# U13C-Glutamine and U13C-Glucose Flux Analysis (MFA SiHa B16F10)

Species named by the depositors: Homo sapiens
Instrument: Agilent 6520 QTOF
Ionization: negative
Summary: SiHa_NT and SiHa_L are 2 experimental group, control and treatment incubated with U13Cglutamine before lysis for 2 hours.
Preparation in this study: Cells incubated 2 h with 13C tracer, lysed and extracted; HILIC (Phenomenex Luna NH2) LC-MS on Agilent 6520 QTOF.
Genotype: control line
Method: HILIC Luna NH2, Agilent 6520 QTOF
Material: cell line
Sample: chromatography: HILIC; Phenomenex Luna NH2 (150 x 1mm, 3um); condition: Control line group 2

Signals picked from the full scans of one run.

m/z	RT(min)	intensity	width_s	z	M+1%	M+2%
637.139	17.10	2.5e3	19	-	-	-
310.090	17.10	1.8e3	27	-	-	-
118.957	17.10	1.3e3	12	-	-	-
307.079	17.12	3.3e3	30	-	-	-
374.864	17.12	1.9e3	12	-	-	-
370.020	17.12	1.8e3	21	-	-	-
296.886	17.12	1.7e3	17	-	-	-
474.834	17.12	1.6e3	18	-	-	-
318.880	17.12	1.2e3	17	-	-	-
573.116	17.14	3.5e3	18	1	34	-
309.086	17.14	2.0e3	27	-	-	-
178.975	17.14	1.3e3	10	-	-	-
286.914	17.15	3.7e3	57	-	-	-
394.840	17.15	2.4e3	25	-	-	-
385.156	17.15	2.3e3	14	-	-	-
198.917	17.15	2.2e3	22	-	-	-
330.894	17.15	2.1e3	11	-	-	-
314.898	17.17	2.2e3	30	-	-	-
158.946	17.17	1.6e3	14	-	-	-
398.850	17.17	1.6e3	12	-	-	-
358.867	17.17	1.5e3	5	-	-	-
307.576	17.17	1.2e3	9	-	-	-
208.936	17.19	2.7e3	22	1	22	-
236.909	17.19	1.6e3	18	-	-	-
278.880	17.19	1.6e3	12	-	-	-
96.972	17.19	1.4e3	18	-	-	-
311.092	17.19	1.3e3	19	-	-	-
235.917	17.19	1.1e3	14	-	-	-
175.952	17.20	1.6e3	25	-	-	-
390.860	17.20	1.5e3	11	-	-	-
412.829	17.20	1.5e3	24	-	-	-
272.094	17.20	1.3e3	30	-	-	-
264.009	17.20	1.3e3	14	-	-	-
274.896	17.22	3.4e3	12	-	-	-
338.891	17.22	3.2e3	24	-	-	-
372.859	17.22	1.8e3	22	-	-	-
195.035	17.22	1.7e3	15	-	-	-
257.923	17.22	1.5e3	18	-	-	-
436.971	17.22	1.5e3	24	-	-	-
276.889	17.22	1.5e3	29	-	-	-
118.954	17.22	1.3e3	28	-	-	-
312.983	17.22	1.2e3	10	-	-	-
291.035	17.24	1.8e3	13	-	-	-
218.914	17.24	1.7e3	28	-	-	-
354.856	17.24	1.7e3	107	-	-	-
330.890	17.24	1.7e3	22	-	-	-
265.149	17.24	1.3e3	77	-	-	-
311.901	17.24	1.2e3	10	-	-	-
78.961	17.25	2.4e3	20	-	-	-
376.848	17.25	1.9e3	20	-	-	-
374.859	17.25	1.8e3	13	-	-	-
271.592	17.25	1.7e3	15	-	-	-
296.880	17.25	1.6e3	6	-	-	-
288.912	17.27	2.1e3	29	-	-	-
374.864	17.27	2.1e3	7	-	-	-
364.891	17.27	1.3e3	41	-	-	-
358.873	17.29	1.3e3	7	1	35	-
392.835	17.30	1.3e3	25	-	-	-
566.176	17.32	1.8e3	18	-	-	-
220.897	17.34	1.3e3	22	-	-	-
114.929	17.34	1.2e3	47	-	-	-
158.950	17.34	1.2e3	6	-	-	-
255.234	17.35	1.3e3	49	-	-	-
274.886	17.39	3.4e3	47	-	-	-
276.888	17.39	1.3e3	11	-	-	-
289.066	17.39	1.3e3	10	-	-	-
198.912	17.40	2.0e3	5	-	-	-
479.142	17.40	1.8e3	20	-	-	-
358.881	17.42	1.6e3	30	-	-	-
198.962	17.45	1.7e3	24	-	-	-
270.931	17.45	1.5e3	12	-	-	-
192.907	17.47	3.6e3	17	-	-	-
233.047	17.47	2.6e3	155	-	-	-
247.054	17.50	2.2e3	53	-	-	-
285.081	17.52	2.6e3	6	-	-	-
216.923	17.52	2.5e3	49	-	-	-
256.905	17.52	1.7e3	13	-	-	-
212.912	17.52	1.4e3	38	-	-	-
307.088	17.52	1.4e3	18	-	-	-
705.993	17.52	1.3e3	151	-	-	-
195.908	17.54	2.6e3	6	-	-	-
198.913	17.54	1.5e3	10	-	-	-
296.881	17.54	1.1e3	11	-	-	-
332.872	17.55	1.5e3	16	-	-	-
304.083	17.57	1.6e3	19	-	-	-
289.066	17.57	1.4e3	7	-	-	-
271.099	17.59	1.5e3	24	-	-	-
285.075	17.60	2.7e3	6	-	-	-
256.960	17.62	1.1e3	26	-	-	-
146.030	17.64	1.4e3	61	-	-	-
332.866	17.64	1.2e3	16	-	-	-
257.926	17.65	1.7e3	23	-	-	-
316.878	17.67	1.6e3	26	-	-	-
305.088	17.67	1.1e3	17	-	-	-
196.921	17.70	2.3e3	14	-	-	-
276.888	17.72	1.4e3	19	-	-	-
146.033	17.72	1.2e3	8	-	-	-
398.862	17.72	1.2e3	17	-	-	-
214.911	17.74	3.0e3	11	-	-	-
473.289	17.74	1.2e3	101	-	-	-
